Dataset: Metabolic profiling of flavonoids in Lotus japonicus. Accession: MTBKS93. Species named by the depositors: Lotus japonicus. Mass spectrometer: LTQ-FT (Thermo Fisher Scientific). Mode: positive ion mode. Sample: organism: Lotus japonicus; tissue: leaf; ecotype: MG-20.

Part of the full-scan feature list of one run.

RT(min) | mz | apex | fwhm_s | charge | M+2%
36.57 | 818.982 | 4.4e4 | 6 | 1 | -
36.57 | 1179.271 | 3.1e4 | 21 | - | -
36.58 | 289.590 | 4.2e4 | 12 | - | -
36.60 | 378.035 | 8.3e4 | 5 | - | -
36.60 | 1158.338 | 7.5e4 | 13 | 1 | -
36.60 | 266.232 | 2.8e4 | 3 | - | -
36.60 | 271.188 | 2.3e4 | 7 | - | -
36.60 | 289.591 | 2.1e4 | 6 | - | -
36.60 | 579.136 | 2.0e4 | 5 | 1 | -
36.60 | 363.115 | 1.3e4 | 11 | - | -
36.60 | 1157.291 | 1.3e4 | 19 | - | -
36.60 | 1141.659 | 1.3e4 | 6 | - | -
36.61 | 579.197 | 2.3e4 | 20 | - | -
36.61 | 1304.397 | 1.5e4 | 13 | - | -
36.63 | 762.600 | 3.6e4 | 9 | - | -
36.63 | 1101.655 | 2.1e4 | 6 | 1 | -
36.63 | 1163.402 | 1.5e4 | 11 | - | -
36.63 | 617.127 | 1.5e4 | 22 | - | -
36.64 | 376.038 | 9.1e4 | 27 | - | -
36.64 | 871.287 | 8.9e4 | 12 | 1 | -
36.64 | 249.206 | 4.3e4 | 9 | 1 | -
36.64 | 762.672 | 3.9e4 | 14 | - | -
36.64 | 362.615 | 3.4e4 | 14 | - | -
36.64 | 1017.345 | 3.2e4 | 10 | - | -
36.64 | 667.526 | 3.0e4 | 6 | - | -
36.64 | 380.032 | 2.8e4 | 6 | - | -
36.64 | 821.339 | 2.5e4 | 6 | - | -
36.64 | 821.415 | 2.4e4 | 10 | - | -
36.64 | 362.611 | 1.9e4 | 12 | - | -
36.64 | 290.588 | 1.8e4 | 17 | - | -
36.64 | 726.215 | 1.7e4 | 13 | - | -
36.64 | 609.268 | 1.6e4 | 6 | - | -
36.66 | 266.232 | 2.3e4 | 6 | - | -
36.66 | 379.038 | 1.7e4 | 50 | - | -
36.67 | 887.705 | 1.6e4 | 3 | - | -
36.67 | 821.184 | 3.9e4 | 6 | - | -
36.67 | 821.570 | 3.4e4 | 11 | - | -
36.67 | 1018.349 | 1.8e4 | 9 | - | -
36.68 | 1103.657 | 2.1e4 | 5 | - | -
36.69 | 727.235 | 3.4e4 | 14 | - | -
36.69 | 579.136 | 2.1e4 | 14 | - | -
36.69 | 711.761 | 1.4e4 | 4 | - | -
36.69 | 578.669 | 1.3e4 | 18 | - | -
36.69 | 363.117 | 1.3e4 | 8 | - | -
36.70 | 725.211 | 4.5e4 | 6 | - | -
36.70 | 589.659 | 2.6e4 | 23 | 2 | -
36.70 | 712.027 | 2.2e4 | 13 | - | -
36.70 | 1303.391 | 2.2e4 | 15 | - | -
36.70 | 216.556 | 1.8e4 | 13 | - | -
36.70 | 873.292 | 1.5e4 | 10 | - | -
36.72 | 762.743 | 4.6e4 | 4 | - | -
36.72 | 1182.324 | 1.7e4 | 20 | - | -
36.72 | 290.589 | 1.7e4 | 16 | - | -
36.72 | 216.555 | 1.4e4 | 14 | - | -
36.73 | 266.232 | 3.0e4 | 5 | - | -
36.73 | 889.699 | 2.3e4 | 6 | - | -
36.73 | 667.464 | 2.3e4 | 10 | - | -
36.73 | 550.849 | 2.0e4 | 52 | - | -
36.73 | 235.180 | 1.7e4 | 8 | - | -
36.73 | 1325.375 | 1.7e4 | 12 | - | -
36.75 | 289.591 | 1.6e4 | 6 | - | -
36.76 | 1465.892 | 5.9e4 | 10 | - | -
36.76 | 812.991 | 2.3e4 | 16 | - | -
36.76 | 1101.655 | 2.3e4 | 6 | - | -
36.77 | 601.137 | 8.8e4 | 4 | - | -
36.78 | 1466.392 | 4.8e4 | 9 | - | -
36.78 | 762.743 | 4.5e4 | 8 | - | -
36.78 | 249.206 | 4.5e4 | 9 | - | -
36.78 | 821.339 | 4.0e4 | 10 | - | -
36.78 | 1195.289 | 2.1e4 | 17 | 1 | -
36.78 | 819.986 | 1.3e4 | 13 | - | -
36.80 | 1176.308 | 8.1e4 | 12 | 2 | -
36.80 | 821.493 | 2.6e4 | 11 | - | -
36.80 | 820.979 | 1.6e4 | 9 | - | -
36.81 | 1465.389 | 3.6e4 | 13 | - | -
36.81 | 1466.895 | 3.3e4 | 14 | - | -
36.81 | 1219.248 | 3.0e4 | 12 | 1 | -
36.81 | 1177.813 | 3.0e4 | 12 | - | -
36.81 | 889.784 | 1.8e4 | 13 | - | -
36.83 | 618.658 | 3.9e4 | 11 | 2 | -
36.83 | 712.162 | 1.9e4 | 4 | - | -
36.83 | 889.616 | 1.8e4 | 5 | - | -
36.84 | 1467.398 | 2.2e4 | 7 | - | -
36.84 | 821.262 | 4.5e4 | 14 | - | -
36.84 | 1211.253 | 3.8e4 | 11 | 1 | 31
36.84 | 821.416 | 3.7e4 | 6 | - | -
36.84 | 1221.246 | 2.0e4 | 9 | - | -
36.84 | 723.137 | 1.8e4 | 12 | 1 | 55
36.84 | 443.614 | 1.3e4 | 9 | 2 | -
36.84 | 762.529 | 1.3e4 | 7 | - | -
36.85 | 1139.688 | 6.8e4 | 3 | - | -
36.85 | 610.275 | 6.2e4 | 3 | - | -
36.85 | 762.815 | 6.1e4 | 2 | - | -
36.86 | 715.143 | 2.0e4 | 11 | - | -
36.86 | 1317.931 | 1.7e4 | 7 | - | -
36.87 | 271.188 | 3.1e4 | 12 | - | -
36.87 | 1187.445 | 1.4e4 | 12 | - | -
36.88 | 1178.812 | 8.7e4 | 4 | - | -
36.88 | 888.199 | 1.6e4 | 6 | - | -
36.89 | 712.095 | 1.5e4 | 4 | - | -
36.90 | 821.181 | 2.8e4 | 4 | - | -
36.90 | 949.260 | 4.8e4 | 8 | 1 | -
36.90 | 811.919 | 2.7e4 | 11 | - | -
36.90 | 374.563 | 1.3e4 | 38 | - | -
36.94 | 762.957 | 2.1e4 | 5 | - | -
36.95 | 380.030 | 7.4e4 | 2 | - | -
36.95 | 540.612 | 3.5e4 | 2 | - | -
36.95 | 271.188 | 3.1e4 | 5 | - | -
36.95 | 304.640 | 1.5e4 | 10 | - | -
36.97 | 889.615 | 1.4e4 | 8 | - | -
36.98 | 753.808 | 1.9e4 | 7 | - | -
36.98 | 889.699 | 1.6e4 | 4 | - | -
37.00 | 762.671 | 1.7e4 | 5 | - | -
37.01 | 811.490 | 6.2e4 | 3 | - | -
37.01 | 378.035 | 6.3e4 | 7 | - | -
37.01 | 753.593 | 1.6e4 | 3 | - | -
37.02 | 1139.605 | 2.3e4 | 4 | - | -
37.04 | 821.572 | 2.3e4 | 4 | - | -
37.05 | 753.522 | 1.5e4 | 9 | - | -
37.06 | 271.188 | 2.6e4 | 10 | - | -
37.06 | 562.843 | 1.5e4 | 62 | - | -
37.07 | 380.025 | 4.4e4 | 5 | - | -
37.08 | 249.206 | 4.0e4 | 14 | - | -
37.08 | 266.232 | 3.7e4 | 9 | - | -
37.08 | 667.651 | 1.8e4 | 3 | - | -
37.09 | 376.038 | 6.6e4 | 24 | - | -
37.09 | 800.260 | 2.4e4 | 10 | 1 | -
37.09 | 810.393 | 1.4e4 | 5 | - | -
37.10 | 811.565 | 4.4e4 | 4 | - | -
37.11 | 791.257 | 1.6e4 | 8 | - | -
37.11 | 551.854 | 1.4e4 | 7 | - | -
37.12 | 811.711 | 5.5e4 | 3 | - | -
37.12 | 786.302 | 4.0e4 | 9 | 1 | -
37.12 | 753.736 | 1.9e4 | 5 | - | -
37.12 | 550.848 | 1.7e4 | 9 | - | -
37.13 | 207.160 | 9.3e4 | 3 | - | -
37.13 | 610.269 | 5.7e4 | 4 | - | -
37.14 | 751.265 | 2.6e4 | 9 | 1 | -
37.15 | 611.287 | 1.7e4 | 13 | - | -
37.16 | 235.180 | 1.4e4 | 8 | - | -
37.16 | 753.668 | 2.4e4 | 5 | - | -
37.17 | 753.451 | 3.0e4 | 4 | - | -
37.17 | 811.484 | 2.2e4 | 6 | - | -
37.20 | 811.331 | 5.0e4 | 4 | - | -
37.20 | 266.232 | 3.3e4 | 6 | - | -
37.20 | 1020.333 | 2.0e4 | 9 | - | -
37.22 | 378.035 | 5.7e4 | 3 | - | -
37.23 | 249.206 | 3.8e4 | 8 | - | -
37.23 | 776.153 | 1.5e4 | 5 | - | -
37.23 | 540.612 | 1.5e4 | 11 | - | -
37.24 | 540.948 | 4.2e4 | 4 | - | -
37.24 | 379.039 | 3.7e4 | 3 | - | -
37.25 | 948.184 | 2.0e4 | 15 | - | -
37.28 | 266.232 | 3.6e4 | 5 | 1 | -
37.28 | 853.466 | 2.5e4 | 11 | - | -
37.28 | 711.307 | 1.6e4 | 5 | - | -
37.28 | 753.450 | 1.5e4 | 5 | - | -
37.30 | 1101.655 | 2.1e4 | 9 | - | -
37.30 | 948.073 | 1.6e4 | 11 | - | -
37.30 | 947.849 | 1.4e4 | 8 | - | -
37.31 | 775.970 | 2.3e4 | 7 | - | -
37.33 | 378.035 | 5.6e4 | 7 | - | -
37.33 | 947.962 | 2.0e4 | 5 | - | -
37.33 | 879.024 | 1.9e4 | 8 | - | -
37.34 | 249.206 | 3.6e4 | 4 | - | -
37.34 | 853.366 | 2.7e4 | 8 | - | -
37.34 | 853.567 | 2.2e4 | 7 | - | -
37.36 | 266.232 | 3.4e4 | 4 | - | -
37.36 | 948.296 | 2.0e4 | 6 | - | -
37.36 | 1066.581 | 1.6e4 | 9 | - | -
37.37 | 1066.700 | 3.7e4 | 3 | - | -
37.38 | 776.062 | 2.1e4 | 8 | - | -
37.38 | 775.879 | 2.0e4 | 12 | - | -
37.38 | 711.226 | 3.9e4 | 3 | - | -
37.38 | 1127.689 | 1.6e4 | 10 | - | -
37.39 | 721.233 | 3.1e4 | 11 | 1 | -
37.39 | 271.188 | 2.3e4 | 4 | 1 | -
37.39 | 304.641 | 1.6e4 | 23 | - | -
37.39 | 775.697 | 1.4e4 | 6 | - | -
37.40 | 948.407 | 1.8e4 | 8 | - | -
37.40 | 1218.500 | 1.6e4 | 2 | - | -
37.41 | 344.134 | 4.3e4 | 6 | - | -
37.41 | 380.032 | 2.4e4 | 33 | - | -
37.41 | 349.089 | 1.7e4 | 7 | - | -
37.42 | 756.271 | 4.0e4 | 10 | 1 | -
37.42 | 853.667 | 2.1e4 | 5 | - | -
37.42 | 640.223 | 1.3e4 | 17 | - | -
37.44 | 249.206 | 3.8e4 | 9 | - | -
37.47 | 266.232 | 3.6e4 | 8 | - | -
37.47 | 271.188 | 2.4e4 | 5 | - | -
37.47 | 1102.658 | 1.4e4 | 6 | - | -
37.48 | 610.268 | 6.1e4 | 4 | - | -
37.48 | 853.165 | 2.2e4 | 7 | - | -
37.48 | 667.297 | 2.0e4 | 10 | - | -
37.50 | 1101.655 | 2.2e4 | 8 | - | -
37.52 | 354.176 | 1.7e4 | 8 | - | -
37.53 | 304.640 | 1.6e4 | 9 | 2 | -
37.56 | 266.232 | 3.0e4 | 4 | - | -
37.57 | 853.261 | 3.7e4 | 2 | - | -
37.57 | 1120.691 | 1.4e4 | 4 | - | -
37.59 | 271.188 | 2.6e4 | 8 | - | -
37.59 | 354.176 | 1.6e4 | 4 | - | -
37.59 | 919.250 | 1.3e4 | 8 | - | -
37.61 | 249.206 | 4.1e4 | 10 | - | -
37.63 | 775.969 | 4.6e4 | 4 | - | -
37.64 | 328.110 | 1.9e4 | 4 | - | -
37.64 | 550.848 | 1.9e4 | 45 | - | -
37.64 | 1205.322 | 1.5e4 | 12 | 1 | -
37.65 | 377.043 | 5.7e4 | 3 | - | -
37.65 | 570.322 | 3.1e4 | 3 | - | -
37.66 | 691.155 | 1.9e4 | 10 | - | -
37.66 | 431.628 | 1.8e4 | 9 | - | -
37.67 | 376.038 | 7.1e4 | 18 | - | -
37.67 | 378.035 | 6.8e4 | 24 | - | -
37.67 | 271.188 | 2.2e4 | 8 | - | -
37.67 | 380.032 | 2.2e4 | 15 | - | -
37.67 | 707.127 | 1.8e4 | 8 | - | -
37.67 | 766.717 | 1.3e4 | 6 | - | -
37.68 | 433.113 | 5.2e4 | 12 | - | -
37.68 | 738.282 | 1.3e4 | 4 | - | -
37.69 | 420.639 | 9.1e4 | 13 | 2 | -
37.69 | 420.634 | 4.0e4 | 13 | 2 | -
37.69 | 349.089 | 3.0e4 | 11 | - | -
37.69 | 879.231 | 2.5e4 | 11 | 1 | -
37.69 | 280.428 | 2.0e4 | 13 | 3 | -
37.69 | 280.426 | 1.8e4 | 12 | 3 | -
37.69 | 675.189 | 1.7e4 | 10 | - | -
37.70 | 540.614 | 2.8e4 | 5 | - | -
37.70 | 603.165 | 1.6e4 | 9 | - | -
37.70 | 766.215 | 1.6e4 | 8 | - | -
37.70 | 280.424 | 1.5e4 | 15 | 3 | -
37.72 | 328.111 | 1.6e4 | 5 | - | -
37.75 | 266.232 | 4.0e4 | 8 | - | -
37.75 | 235.180 | 1.3e4 | 4 | - | -
37.75 | 304.640 | 1.3e4 | 14 | 2 | -
37.77 | 950.349 | 3.3e4 | 9 | 1 | -
37.78 | 376.038 | 6.7e4 | 16 | - | -
37.80 | 955.306 | 3.8e4 | 8 | 1 | -
37.81 | 378.035 | 6.0e4 | 6 | - | -
37.81 | 1102.658 | 1.7e4 | 7 | - | -
37.83 | 249.206 | 3.5e4 | 10 | - | -
37.86 | 271.188 | 2.9e4 | 16 | 1 | -
37.87 | 864.229 | 2.1e4 | 4 | - | -
37.89 | 667.297 | 1.8e4 | 10 | - | -
37.90 | 540.948 | 4.4e4 | 3 | - | -
37.91 | 378.035 | 5.8e4 | 3 | - | -
37.91 | 551.854 | 1.7e4 | 23 | - | -
37.93 | 551.333 | 1.7e4 | 4 | - | -
37.94 | 550.848 | 1.9e4 | 30 | - | -
37.97 | 378.035 | 6.7e4 | 10 | - | -
38.10 | 919.250 | 1.9e4 | 7 | - | -
38.11 | 271.188 | 2.6e4 | 5 | - | -
38.12 | 1119.684 | 2.1e4 | 8 | - | -
38.13 | 1141.658 | 1.6e4 | 100 | - | -
38.13 | 810.392 | 1.4e4 | 14 | - | -
38.14 | 378.035 | 6.7e4 | 8 | - | -
38.14 | 304.640 | 1.4e4 | 10 | - | -
38.16 | 266.232 | 3.3e4 | 7 | - | -
38.17 | 1127.692 | 2.1e4 | 3 | - | -
38.17 | 249.206 | 3.9e4 | 13 | - | -
38.17 | 374.564 | 1.5e4 | 19 | - | -
38.19 | 853.276 | 1.7e4 | 9 | 2 | -
38.21 | 376.038 | 6.6e4 | 16 | - | -
38.21 | 1101.655 | 2.2e4 | 8 | - | -
38.22 | 266.232 | 3.1e4 | 6 | - | -
38.22 | 235.180 | 1.4e4 | 10 | - | -
38.25 | 376.038 | 6.2e4 | 8 | - | -
38.25 | 624.192 | 1.3e4 | 10 | - | -
38.27 | 378.035 | 5.6e4 | 6 | 1 | -
38.31 | 1161.229 | 2.4e4 | 14 | - | -
38.31 | 266.232 | 3.0e4 | 4 | - | -
38.32 | 903.514 | 3.2e4 | 5 | - | -
38.33 | 249.206 | 3.7e4 | 7 | - | -
38.34 | 540.947 | 4.0e4 | 3 | - | -
38.35 | 1161.086 | 2.2e4 | 10 | - | -
38.35 | 1160.943 | 1.9e4 | 18 | - | -
38.36 | 1354.433 | 1.5e4 | 9 | - | -
38.36 | 378.035 | 6.4e4 | 12 | 1 | -
38.36 | 304.640 | 1.5e4 | 9 | 2 | -
38.37 | 1016.326 | 5.9e4 | 3 | - | -
38.38 | 1161.518 | 1.7e4 | 12 | - | -
38.38 | 1016.203 | 1.7e4 | 4 | - | -
38.38 | 903.068 | 1.4e4 | 6 | - | -
38.39 | 903.181 | 2.3e4 | 6 | - | -
38.40 | 1354.595 | 2.6e4 | 3 | - | -
38.41 | 249.206 | 3.5e4 | 4 | - | -
38.41 | 266.232 | 3.1e4 | 4 | - | -
38.41 | 1016.077 | 1.9e4 | 7 | - | -
38.41 | 374.565 | 1.3e4 | 28 | - | -
38.45 | 1015.946 | 3.8e4 | 3 | - | -
38.46 | 903.625 | 1.4e4 | 7 | - | -
38.49 | 376.038 | 7.3e4 | 13 | - | -
38.49 | 266.232 | 3.5e4 | 5 | - | -
38.49 | 1161.374 | 1.9e4 | 10 | - | -
38.49 | 562.843 | 1.6e4 | 120 | - | -
38.49 | 551.854 | 1.3e4 | 16 | - | -
38.50 | 1354.433 | 1.3e4 | 14 | - | -
38.51 | 377.044 | 5.2e4 | 3 | - | -
38.53 | 610.267 | 8.8e4 | 3 | - | -
38.55 | 903.180 | 2.2e4 | 10 | - | -
38.55 | 559.362 | 1.4e4 | 36 | 1 | -
38.55 | 1016.453 | 1.3e4 | 11 | - | -
38.56 | 1139.617 | 3.8e4 | 3 | - | -
38.58 | 903.403 | 2.2e4 | 8 | - | -
38.58 | 633.239 | 1.3e4 | 11 | - | -
38.60 | 249.206 | 3.7e4 | 12 | - | -
38.60 | 1016.076 | 1.8e4 | 3 | - | -
38.61 | 903.292 | 2.8e4 | 8 | - | -
38.63 | 884.281 | 5.0e4 | 10 | 1 | -
38.64 | 266.232 | 3.5e4 | 10 | - | -
38.68 | 550.847 | 1.9e4 | 8 | - | -
38.68 | 810.390 | 5.5e4 | 4 | - | -
38.69 | 635.254 | 3.6e4 | 7 | 1 | -
38.69 | 249.206 | 3.5e4 | 5 | - | -
38.71 | 271.188 | 2.7e4 | 6 | - | -
38.72 | 378.035 | 6.6e4 | 16 | - | -
38.72 | 1101.655 | 2.3e4 | 6 | - | -
38.74 | 333.649 | 1.6e4 | 8 | - | -
38.74 | 669.303 | 1.4e4 | 10 | - | -
38.74 | 810.894 | 1.3e4 | 5 | - | -
38.77 | 668.301 | 8.1e4 | 9 | - | -
38.77 | 249.206 | 3.9e4 | 4 | - | -
38.78 | 559.181 | 2.7e4 | 4 | - | -
38.78 | 689.280 | 4.2e4 | 10 | - | -
38.78 | 266.232 | 3.4e4 | 8 | - | -
38.79 | 629.165 | 4.5e4 | 3 | - | -
38.79 | 540.612 | 3.9e4 | 3 | - | -
38.82 | 968.364 | 2.6e4 | 4 | - | -
38.82 | 846.693 | 1.8e4 | 6 | - | -
38.83 | 589.191 | 8.8e4 | 11 | 1 | -
38.83 | 629.184 | 5.8e4 | 10 | 1 | -
38.83 | 967.790 | 3.5e4 | 16 | - | -
38.83 | 690.284 | 1.8e4 | 9 | - | -
38.85 | 249.206 | 3.7e4 | 5 | 1 | -
38.85 | 880.131 | 3.1e4 | 16 | - | -
38.85 | 599.071 | 1.7e4 | 16 | - | -
38.85 | 1290.444 | 1.5e4 | 16 | 1 | -
38.86 | 625.038 | 6.7e4 | 3 | - | -
38.86 | 1129.087 | 2.2e4 | 5 | - | -
38.86 | 846.943 | 6.2e4 | 24 | - | -
38.86 | 753.173 | 1.6e4 | 9 | - | -
38.88 | 266.232 | 3.4e4 | 6 | - | -
38.88 | 1159.187 | 3.0e4 | 11 | - | -
38.88 | 894.093 | 2.6e4 | 12 | - | -
38.88 | 623.037 | 1.9e4 | 10 | - | -
38.89 | 861.179 | 2.5e4 | 14 | - | -
38.89 | 578.150 | 2.5e4 | 8 | 1 | -
38.89 | 854.189 | 2.1e4 | 12 | - | -
38.89 | 281.065 | 1.8e4 | 5 | - | -
38.89 | 968.507 | 1.7e4 | 8 | - | -
38.89 | 298.092 | 1.5e4 | 5 | - | -
38.90 | 1054.438 | 2.9e4 | 3 | - | -
38.91 | 847.068 | 8.7e4 | 21 | - | -
38.91 | 967.934 | 4.6e4 | 23 | - | -
38.91 | 846.817 | 4.5e4 | 16 | - | -
38.91 | 583.106 | 3.8e4 | 13 | - | -
38.91 | 699.168 | 3.5e4 | 9 | 2 | -
38.91 | 380.032 | 2.2e4 | 44 | 1 | -
38.91 | 304.640 | 1.4e4 | 7 | 2 | -
38.91 | 1160.190 | 1.4e4 | 11 | - | -
38.91 | 743.165 | 1.4e4 | 8 | 2 | -
38.93 | 378.035 | 7.0e4 | 9 | - | -
38.93 | 720.126 | 6.0e4 | 10 | 2 | -
38.93 | 895.101 | 5.1e4 | 9 | 1 | -
38.93 | 847.444 | 3.9e4 | 18 | - | -
38.93 | 885.146 | 2.1e4 | 12 | - | -
38.93 | 542.192 | 1.8e4 | 13 | - | -
38.93 | 863.176 | 1.7e4 | 8 | - | -
38.93 | 1218.415 | 1.4e4 | 10 | - | -
38.94 | 580.097 | 6.8e4 | 12 | 2 | -
38.94 | 615.043 | 3.0e4 | 13 | - | -
38.94 | 440.068 | 2.1e4 | 13 | 2 | -
38.94 | 559.139 | 2.0e4 | 11 | - | -
38.94 | 1102.658 | 1.5e4 | 8 | - | -
38.96 | 541.189 | 6.3e4 | 14 | - | -
38.96 | 879.129 | 6.0e4 | 15 | - | -
38.96 | 853.184 | 3.8e4 | 13 | - | -
38.96 | 1217.412 | 2.9e4 | 10 | - | -
38.96 | 968.220 | 2.8e4 | 22 | - | -
38.96 | 847.695 | 1.7e4 | 12 | - | -
38.97 | 853.276 | 4.7e4 | 8 | 1 | -
38.97 | 968.077 | 3.8e4 | 22 | - | -
38.97 | 266.232 | 3.3e4 | 6 | - | -
38.97 | 1101.655 | 2.5e4 | 7 | - | -
38.97 | 581.100 | 1.4e4 | 11 | - | -
38.97 | 875.258 | 1.4e4 | 8 | - | -
38.97 | 501.196 | 1.3e4 | 17 | - | -
38.98 | 610.274 | 7.7e4 | 5 | - | -
38.99 | 378.035 | 6.6e4 | 5 | - | -
38.99 | 537.237 | 3.0e4 | 15 | - | -
38.99 | 847.570 | 2.9e4 | 13 | - | -
38.99 | 536.224 | 1.5e4 | 9 | - | -
39.01 | 753.060 | 3.3e4 | 4 | - | -
39.01 | 838.212 | 1.8e4 | 4 | - | -
39.02 | 837.212 | 2.0e4 | 11 | - | -
39.03 | 847.043 | 7.2e4 | 4 | - | -
39.03 | 883.151 | 1.4e4 | 3 | - | -
39.03 | 1125.644 | 1.6e4 | 6 | - | -
39.03 | 1129.423 | 1.4e4 | 11 | - | -
39.03 | 540.612 | 1.4e4 | 9 | - | -
